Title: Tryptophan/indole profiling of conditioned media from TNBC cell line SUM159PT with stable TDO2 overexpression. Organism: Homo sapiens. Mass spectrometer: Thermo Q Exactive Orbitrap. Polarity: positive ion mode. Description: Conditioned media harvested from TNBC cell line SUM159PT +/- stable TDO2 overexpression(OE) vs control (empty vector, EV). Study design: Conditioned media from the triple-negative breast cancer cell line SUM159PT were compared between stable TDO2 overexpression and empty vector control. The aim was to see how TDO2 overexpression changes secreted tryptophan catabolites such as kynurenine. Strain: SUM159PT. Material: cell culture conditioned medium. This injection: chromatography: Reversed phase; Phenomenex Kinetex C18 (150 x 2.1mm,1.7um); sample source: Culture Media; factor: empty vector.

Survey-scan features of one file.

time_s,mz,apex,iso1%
226,178.026,2.4e5,-
226,735.571,2.3e5,-
226,856.510,2.3e5,-
226,832.511,2.3e5,-
226,70.991,2.2e5,-
226,164.981,2.2e5,-
226,134.032,2.1e5,-
226,192.061,2.0e5,-
226,189.489,2.0e5,-
226,115.516,2.0e5,-
226,89.002,1.8e5,-
226,234.459,1.8e5,-
226,169.006,1.8e5,-
226,152.047,1.7e5,-
226,126.955,1.7e5,-
226,187.984,1.6e5,-
226,193.006,1.6e5,-
226,184.010,1.5e5,-
226,197.001,1.5e5,-
226,91.027,1.5e5,-
226,326.880,1.4e5,-
226,131.032,1.3e5,-
226,206.014,1.3e5,-
226,159.986,1.3e5,-
226,143.011,1.2e5,-
226,225.454,1.2e5,-
226,429.268,1.1e5,-
226,810.599,1.1e5,-
226,168.994,9.7e4,-
226,94.544,9.6e4,-
226,195.024,9.6e4,-
227,125.529,5.5e5,-
227,161.494,4.0e5,-
227,91.008,3.2e5,-
227,127.967,2.7e5,-
227,734.568,2.6e5,-
227,242.022,2.4e5,-
227,196.993,2.4e5,-
227,129.524,1.8e5,-
227,130.035,1.8e5,-
